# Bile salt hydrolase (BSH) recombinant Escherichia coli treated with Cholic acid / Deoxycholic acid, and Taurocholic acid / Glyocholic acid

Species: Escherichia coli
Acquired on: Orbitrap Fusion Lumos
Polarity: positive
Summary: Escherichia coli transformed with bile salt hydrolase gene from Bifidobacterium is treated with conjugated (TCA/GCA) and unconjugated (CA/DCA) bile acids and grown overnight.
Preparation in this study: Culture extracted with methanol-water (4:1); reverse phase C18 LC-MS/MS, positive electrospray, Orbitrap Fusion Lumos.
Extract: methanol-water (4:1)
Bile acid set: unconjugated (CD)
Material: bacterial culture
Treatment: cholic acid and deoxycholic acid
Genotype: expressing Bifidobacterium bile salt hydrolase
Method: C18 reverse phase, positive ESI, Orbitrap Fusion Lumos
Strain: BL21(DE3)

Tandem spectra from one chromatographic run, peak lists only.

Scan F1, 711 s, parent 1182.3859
[111.0552 204 | 199.0711 97 | 208.0715 208 | 240.0977 143 | 268.0927 115 | 309.1192 181 | 337.1142 179 | 391.1614 270 | 397.1353 117 | 409.1718 213 | 448.1465 90 | 466.1569 390 | 492.2091 134 | 520.2038 482 | 535.1784 324 | 538.2147 122 | 618.1800 104 | 636.1909 623 | 649.2464 363 | 667.2573 176 | 700.2571 154 | 718.2675 535 | 734.1676 144 | 736.2780 270 | 747.2230 495 | 765.2341 349 | 816.2432 212 | 834.2552 482 | 849.3623 210 | 863.2108 739 | 929.3284 253 | 932.2321 999 | 947.3381 270 | 950.2422 275 | 1045.3154 999 | 1164.3722 92]

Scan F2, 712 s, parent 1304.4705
[148.0694 44 | 148.0746 58 | 148.0803 78 | 148.0860 57 | 148.0911 50 | 156.1019 52 | 208.0715 37 | 225.1234 78 | 230.1135 103 | 259.0924 36 | 294.1448 65 | 322.1395 103 | 329.1819 129 | 381.1769 116 | 391.1613 127 | 409.1721 162 | 489.1371 37 | 507.1494 79 | 520.2040 145 | 538.2148 182 | 618.1812 140 | 631.2368 44 | 636.1915 195 | 649.2463 178 | 667.2570 512 | 716.1570 67 | 734.1696 47 | 765.2341 431 | 780.3408 70 | 863.2109 458 | 878.3180 250 | 879.4097 111 | 948.3014 58 | 976.2951 999 | 977.3864 449 | 1075.3634 599]

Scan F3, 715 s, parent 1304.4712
[138.0913 33 | 156.1020 69 | 198.0875 46 | 225.1233 55 | 230.1135 134 | 264.1345 54 | 294.1446 46 | 322.1401 86 | 329.1818 141 | 381.1770 165 | 391.1612 100 | 409.1719 171 | 420.1172 36 | 484.1671 47 | 489.1390 49 | 492.2094 28 | 507.1484 48 | 510.2205 28 | 520.2043 155 | 538.2147 199 | 618.1812 103 | 636.1920 181 | 649.2460 161 | 667.2571 503 | 716.1564 43 | 734.1677 76 | 762.3308 60 | 765.2338 356 | 780.3425 44 | 863.2108 440 | 878.3181 192 | 879.4109 104 | 948.2996 49 | 976.2955 999 | 977.3867 443 | 1075.3638 605]

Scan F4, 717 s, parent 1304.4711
[156.1018 67 | 208.0720 67 | 225.1233 44 | 230.1135 154 | 294.1449 60 | 322.1397 98 | 329.1822 150 | 381.1773 102 | 391.1613 80 | 409.1721 95 | 466.1575 59 | 484.1685 52 | 489.1370 52 | 520.2040 148 | 538.2148 214 | 564.1343 66 | 608.1973 72 | 618.1809 144 | 636.1917 182 | 639.2601 47 | 649.2465 250 | 667.2571 516 | 716.1550 65 | 734.1685 66 | 747.2224 118 | 762.3271 63 | 765.2341 345 | 780.3438 82 | 863.2108 529 | 878.3192 265 | 879.4117 86 | 948.2963 59 | 959.3760 76 | 976.2953 999 | 977.3871 381 | 1075.3634 739]

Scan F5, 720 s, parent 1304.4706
[156.1018 35 | 208.0717 67 | 213.0868 33 | 230.1136 135 | 240.0974 44 | 309.1190 51 | 322.1399 38 | 329.1818 148 | 337.1147 60 | 381.1768 44 | 391.1617 85 | 409.1719 130 | 466.1569 99 | 507.1484 40 | 520.2038 144 | 538.2142 105 | 564.1341 96 | 618.1815 64 | 631.2355 36 | 636.1916 174 | 649.2465 285 | 667.2571 324 | 734.1678 39 | 747.2222 130 | 762.3306 69 | 765.2339 191 | 780.3387 44 | 860.3077 88 | 863.2112 433 | 878.3176 179 | 879.4109 41 | 948.3010 82 | 959.3781 73 | 976.2953 999 | 977.3856 259 | 1075.3630 623]

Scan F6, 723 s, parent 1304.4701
[208.0718 57 | 230.1133 96 | 309.1191 71 | 322.1396 36 | 329.1817 124 | 337.1142 48 | 391.1615 66 | 397.1353 59 | 409.1717 105 | 466.1571 122 | 510.2205 38 | 520.2039 130 | 538.2144 101 | 564.1342 107 | 579.2396 39 | 618.1784 36 | 631.2349 29 | 636.1909 162 | 649.2462 245 | 667.2570 199 | 734.1713 29 | 744.3201 34 | 747.2224 123 | 762.3302 46 | 765.2335 110 | 780.3414 54 | 860.3073 105 | 863.2112 403 | 878.3176 113 | 879.4090 67 | 948.3043 38 | 959.3754 103 | 976.2950 999 | 977.3863 210 | 1075.3630 619 | 1278.1724 29]

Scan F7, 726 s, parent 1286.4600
[148.0467 63 | 148.0567 76 | 148.0629 78 | 148.0677 138 | 148.0731 165 | 148.0785 248 | 148.0844 201 | 148.0896 140 | 148.0953 163 | 148.1009 85 | 156.1018 101 | 230.1136 86 | 294.1443 72 | 301.0045 65 | 310.2793 65 | 322.1397 132 | 328.1152 80 | 329.1816 161 | 391.1611 267 | 402.9442 72 | 458.1947 82 | 492.2097 96 | 520.2018 248 | 618.1805 162 | 649.2458 574 | 652.5162 81 | 747.2230 277 | 762.3292 117 | 845.1996 510 | 857.5487 81 | 860.3078 233 | 930.2924 97 | 958.2834 999 | 959.3754 312 | 1057.3521 598 | 1275.8954 84]

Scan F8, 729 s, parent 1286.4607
[119.9486 49 | 154.8530 73 | 156.1019 88 | 161.9971 66 | 176.8113 67 | 225.1233 115 | 230.1136 148 | 289.2929 67 | 322.1402 114 | 329.1819 188 | 391.1614 287 | 397.1357 120 | 440.1884 83 | 453.3253 80 | 477.3167 72 | 489.1382 83 | 520.2042 206 | 618.1808 263 | 630.1171 83 | 649.2463 641 | 747.2236 306 | 753.7524 86 | 845.2011 487 | 860.3079 292 | 958.2833 999 | 959.3755 575 | 1057.3517 613 | 1158.0466 108]

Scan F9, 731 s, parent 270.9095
[63.0492 360 | 66.9628 419 | 73.0850 394 | 120.9923 425 | 134.9655 420 | 143.0615 402 | 163.0976 364 | 218.9127 999 | 232.8879 598 | 240.2320 574 | 247.8931 659]

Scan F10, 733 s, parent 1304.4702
[208.0715 113 | 230.1131 93 | 291.1084 56 | 309.1196 92 | 329.1821 217 | 333.7563 52 | 341.7010 62 | 391.1617 81 | 397.1360 120 | 409.1721 65 | 435.0904 53 | 466.1565 195 | 520.2038 152 | 523.2911 52 | 538.2161 55 | 564.1338 121 | 575.9307 61 | 579.2398 77 | 634.8123 51 | 636.1917 193 | 649.2460 391 | 667.2567 212 | 683.8625 52 | 747.2220 203 | 762.3290 85 | 765.2336 114 | 780.3412 64 | 863.2104 503 | 878.3176 125 | 879.4104 94 | 948.3021 85 | 959.3757 126 | 976.2938 999 | 977.3854 234 | 1075.3624 749 | 1232.7469 54]

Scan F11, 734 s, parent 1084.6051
[120.0808 74 | 148.0689 119 | 148.0739 159 | 148.0795 246 | 148.0853 207 | 148.0905 158 | 148.0960 101 | 148.1011 69 | 183.1492 74 | 227.1025 178 | 229.1181 75 | 237.2834 69 | 269.0714 83 | 296.1957 82 | 344.1818 787 | 358.2125 88 | 391.2337 85 | 409.2450 168 | 427.2703 72 | 454.2273 71 | 455.2661 129 | 472.2404 156 | 472.2916 84 | 519.2924 151 | 537.3025 160 | 583.3234 603 | 638.3513 274 | 682.3918 71 | 747.4021 70 | 816.1263 73 | 834.4689 76 | 848.4501 205 | 926.4980 999 | 933.5397 132 | 1025.5651 197 | 1032.6086 538]

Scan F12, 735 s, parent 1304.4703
[139.0934 61 | 209.7567 61 | 230.1131 150 | 240.0976 74 | 241.8939 74 | 252.9572 74 | 257.8817 70 | 329.1822 194 | 336.3537 76 | 337.1140 85 | 373.2084 74 | 375.1273 77 | 409.1704 121 | 466.1566 160 | 490.5079 69 | 501.8756 74 | 518.4420 73 | 520.2039 147 | 538.2143 174 | 564.1346 136 | 618.2888 75 | 636.1906 229 | 649.2469 446 | 667.2557 200 | 731.7173 84 | 747.2229 228 | 765.2352 191 | 860.3076 156 | 863.2110 484 | 878.3166 188 | 879.4116 134 | 948.2964 94 | 976.2953 999 | 977.3867 191 | 992.7159 88 | 1075.3635 671]

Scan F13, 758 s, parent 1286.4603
[148.0443 92 | 148.0644 113 | 148.0697 172 | 148.0749 232 | 148.0802 364 | 148.0859 255 | 148.0910 209 | 148.0962 173 | 191.1965 96 | 208.0719 129 | 302.3075 99 | 309.1193 192 | 329.1819 144 | 337.1141 139 | 389.1879 96 | 391.1623 178 | 397.1350 169 | 402.8250 115 | 466.1573 288 | 520.2046 224 | 558.2964 94 | 564.1338 340 | 618.1785 129 | 649.2454 595 | 662.1111 128 | 747.2228 174 | 762.3301 102 | 769.2320 134 | 799.5225 104 | 845.2000 345 | 860.3046 193 | 861.3965 129 | 930.2893 121 | 958.2849 999 | 959.3763 216 | 1057.3519 727]

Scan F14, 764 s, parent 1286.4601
[148.0664 152 | 148.0715 194 | 148.0769 267 | 148.0825 273 | 148.0880 191 | 148.0932 169 | 148.0983 81 | 206.2038 77 | 208.0716 135 | 214.0602 72 | 228.2347 78 | 230.1138 130 | 309.1195 108 | 321.2747 72 | 329.1818 192 | 375.8777 73 | 391.1623 95 | 397.1348 119 | 427.1321 77 | 466.1581 244 | 520.2043 221 | 564.1346 204 | 612.0026 94 | 618.1802 154 | 649.2457 399 | 662.1127 110 | 668.3395 88 | 747.2225 229 | 802.8713 97 | 845.1997 381 | 860.3053 212 | 861.3980 90 | 958.2838 999 | 959.3754 180 | 1020.4326 101 | 1057.3517 632]

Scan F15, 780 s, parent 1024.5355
[107.8983 74 | 120.0807 131 | 125.1432 60 | 148.0558 73 | 148.0608 85 | 148.0665 129 | 148.0717 162 | 148.0770 237 | 148.0827 287 | 148.0877 168 | 148.0933 134 | 148.0984 110 | 148.1043 70 | 171.9961 61 | 217.1335 98 | 245.1133 176 | 274.8336 75 | 295.1653 527 | 314.1861 209 | 342.1821 94 | 373.1716 102 | 392.2181 356 | 453.2356 88 | 455.2647 122 | 495.9192 90 | 511.2913 233 | 539.2866 931 | 568.8152 96 | 583.3238 531 | 652.3703 999 | 780.4277 216 | 827.4242 84 | 896.2368 81 | 962.2506 98 | 966.5220 95 | 1011.1185 87]

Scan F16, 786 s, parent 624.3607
[102.8661 31 | 148.0629 37 | 148.0686 74 | 148.0740 88 | 148.0797 148 | 148.0856 112 | 148.0911 78 | 148.0968 63 | 148.1124 34 | 152.0457 34 | 153.0815 27 | 197.9566 30 | 213.9394 26 | 218.7932 27 | 229.1546 999 | 283.1286 153 | 316.0403 28 | 368.2179 41 | 396.2119 42 | 493.2662 35 | 502.1641 30 | 535.1331 30 | 550.8049 30]

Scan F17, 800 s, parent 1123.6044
[120.0807 49 | 148.0615 46 | 148.0664 79 | 148.0717 107 | 148.0769 146 | 148.0825 153 | 148.0880 106 | 148.0932 85 | 148.0986 65 | 148.1031 53 | 217.1335 69 | 229.1184 50 | 284.8319 49 | 295.1652 456 | 314.1861 158 | 342.1814 113 | 344.1818 237 | 374.4196 48 | 392.2182 382 | 451.5233 46 | 454.2299 69 | 455.2654 81 | 472.2404 138 | 484.9827 48 | 486.2690 65 | 490.8929 45 | 501.9222 45 | 511.2915 221 | 539.2864 580 | 574.7277 49 | 581.8506 55 | 583.3241 445 | 624.3766 65 | 652.3703 999 | 669.3965 56 | 780.4290 236]

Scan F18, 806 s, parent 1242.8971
[145.1010 21 | 159.1168 27 | 199.1480 25 | 213.1636 42 | 227.1791 23 | 245.1535 28 | 319.2419 27 | 337.2524 52 | 355.2631 999 | 373.2737 778 | 391.2842 52 | 426.3213 477 | 781.5612 37 | 799.5717 127 | 817.5821 967]

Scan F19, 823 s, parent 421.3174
[209.1282 21 | 276.1784 24 | 303.1894 28 | 376.2594 111 | 377.2627 999 | 395.2733 22]

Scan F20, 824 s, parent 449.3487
[74.0963 999 | 132.0939 20 | 148.0413 21 | 148.0566 25 | 148.0614 29 | 148.0673 38 | 148.0723 51 | 148.0777 76 | 148.0835 76 | 148.0889 58 | 148.0941 45 | 148.1154 20 | 334.2327 21 | 376.2594 147 | 426.7516 21 | 449.3486 345]

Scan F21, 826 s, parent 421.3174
[209.1283 21 | 276.1787 27 | 303.1895 37 | 376.2593 102 | 377.2626 999]

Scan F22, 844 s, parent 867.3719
[139.9425 24 | 148.0586 24 | 148.0637 41 | 148.0686 47 | 148.0740 69 | 148.0796 114 | 148.0852 97 | 148.0905 59 | 148.0960 49 | 148.1013 32 | 148.1068 25 | 182.9309 24 | 243.7632 24 | 332.7283 29 | 363.7424 37 | 393.2776 29 | 453.1671 999 | 545.7787 28 | 638.9864 34 | 860.7794 31]

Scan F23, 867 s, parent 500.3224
[106.0650 123 | 107.9978 17 | 135.0383 18 | 204.7599 17 | 230.0297 20 | 291.2399 20 | 302.9046 18 | 364.2915 21 | 397.8492 16 | 464.3021 25 | 482.3123 55 | 500.3222 999]

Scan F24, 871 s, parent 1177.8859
[215.1794 30 | 243.2106 20 | 321.2577 33 | 339.2683 88 | 357.2788 999 | 375.2895 170 | 767.5820 77 | 785.5926 240]

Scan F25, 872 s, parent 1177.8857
[121.1010 21 | 135.1166 34 | 147.1167 25 | 161.1323 27 | 195.1379 23 | 201.1638 22 | 215.1793 33 | 221.1533 26 | 229.1949 23 | 321.2577 29 | 322.2609 27 | 339.2681 95 | 340.2717 77 | 341.2750 21 | 357.2788 999 | 358.2822 876 | 359.2854 202 | 375.2894 140 | 376.2928 120 | 377.2957 32 | 768.5859 62 | 769.5884 68 | 785.5926 59 | 786.5959 194 | 787.5992 217]

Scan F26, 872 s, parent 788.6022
[95.0853 29 | 105.0697 21 | 107.0854 28 | 121.1010 25 | 133.1011 23 | 135.1167 36 | 136.1200 21 | 147.1167 30 | 149.1324 24 | 161.1324 23 | 162.1357 23 | 215.1792 45 | 216.1826 38 | 221.1535 24 | 244.2140 26 | 247.1691 30 | 276.2038 22 | 322.2608 33 | 323.2646 24 | 339.2681 66 | 340.2717 110 | 341.2749 68 | 342.2775 24 | 357.2787 509 | 358.2821 999 | 359.2853 862 | 360.2881 310 | 375.2895 39 | 376.2928 63 | 377.2958 70 | 378.2990 22 | 788.6027 32]

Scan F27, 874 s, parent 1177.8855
[215.1794 28 | 247.1692 23 | 321.2576 26 | 339.2683 90 | 357.2788 999 | 375.2895 138 | 767.5816 63 | 785.5924 202]

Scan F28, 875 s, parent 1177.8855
[121.1011 36 | 147.1165 29 | 148.0684 47 | 148.0737 59 | 148.0789 105 | 148.0845 89 | 148.0899 63 | 148.0950 44 | 148.1003 29 | 148.1050 31 | 175.1480 33 | 215.1797 37 | 247.1689 30 | 275.2001 40 | 289.1674 31 | 313.1572 29 | 339.2686 65 | 340.2716 73 | 357.2788 999 | 358.2821 881 | 359.2852 261 | 375.2893 120 | 376.2925 137 | 377.2952 36 | 445.9206 34 | 570.1876 29 | 667.2435 32 | 768.5869 54 | 769.5891 79 | 785.5918 72 | 786.5967 185 | 787.6000 211 | 877.7679 30 | 880.8743 29 | 896.2955 32 | 1113.8632 32]

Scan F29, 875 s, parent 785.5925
[93.0696 30 | 95.0853 20 | 107.0853 24 | 133.1009 27 | 135.1165 39 | 137.0943 25 | 148.0495 31 | 148.0660 33 | 148.0738 42 | 148.0765 32 | 148.0831 60 | 148.0933 50 | 148.1001 24 | 151.8450 29 | 207.1385 27 | 216.1829 33 | 288.3412 31 | 328.2466 31 | 339.2682 74 | 340.2706 111 | 341.2750 70 | 357.2785 684 | 358.2818 999 | 359.2850 533 | 375.2889 52 | 376.2925 102 | 451.0303 37 | 457.1800 31 | 466.2687 32 | 547.4166 33 | 635.3009 32 | 658.5707 35 | 724.1146 36 | 763.0530 34]

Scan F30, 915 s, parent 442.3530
[71.0653 263 | 78.8718 226 | 118.9053 188 | 143.1298 230 | 159.9254 213 | 224.0732 231 | 248.8308 237 | 255.7591 239 | 271.1539 318 | 349.9826 228 | 362.3942 211 | 394.8341 224 | 442.3526 999]

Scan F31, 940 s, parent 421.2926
[113.0153 35 | 128.8723 37 | 147.8238 36 | 214.1278 41 | 406.1432 40 | 421.2925 999]

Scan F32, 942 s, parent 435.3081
[90.9012 26 | 95.9739 27 | 147.9256 32 | 148.0305 25 | 148.0614 25 | 148.0668 64 | 148.0717 76 | 148.0771 105 | 148.0827 139 | 148.0882 87 | 148.0932 59 | 148.0988 44 | 148.1034 33 | 148.1135 30 | 150.9054 26 | 173.9613 28 | 309.2660 31 | 351.2503 51 | 387.7325 29 | 432.9911 29 | 435.3078 999]

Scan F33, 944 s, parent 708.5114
[94.0308 247 | 107.9282 258 | 112.8923 271 | 124.9130 225 | 131.0987 229 | 165.9170 253 | 176.1613 275 | 180.1484 250 | 194.2287 252 | 194.9225 267 | 197.2159 246 | 257.0054 241 | 324.8385 249 | 327.0803 375 | 414.4984 246 | 448.8506 271 | 495.2684 747 | 512.3204 287 | 551.3303 563 | 607.3931 455 | 641.7094 266 | 663.4567 999]

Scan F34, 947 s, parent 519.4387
[76.1084 41 | 82.0283 32 | 113.0997 35 | 147.0001 39 | 172.1381 37 | 414.8091 40 | 519.4382 999]

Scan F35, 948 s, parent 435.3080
[87.9369 32 | 87.9819 29 | 103.9909 30 | 300.3362 33 | 351.2499 48 | 435.3077 999]

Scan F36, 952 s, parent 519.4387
[260.7191 33 | 280.9065 39 | 368.0769 37 | 386.6863 42 | 519.4384 999]

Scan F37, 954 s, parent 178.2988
[54.0396 117 | 63.9853 106 | 104.1412 119 | 113.0524 119 | 121.0884 223 | 134.0963 999 | 149.1199 336 | 163.1353 270]

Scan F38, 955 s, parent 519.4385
[71.9585 62 | 180.8158 63 | 216.8622 61 | 224.7618 61 | 232.2656 58 | 449.0072 59 | 519.4384 999]

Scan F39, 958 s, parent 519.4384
[148.0411 31 | 314.8232 30 | 367.8040 30 | 519.4384 999]

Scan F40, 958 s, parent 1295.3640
[158.9950 206 | 208.2299 209 | 216.0582 221 | 238.9331 185 | 265.7509 253 | 299.0611 382 | 305.1076 239 | 355.0698 999 | 359.0290 533 | 371.1012 299 | 383.8543 239 | 427.0475 253 | 429.0881 443 | 435.7310 237 | 445.1201 393 | 445.7979 244 | 473.9851 263 | 506.2803 252 | 601.2256 248 | 668.8325 224 | 1074.1812 312]
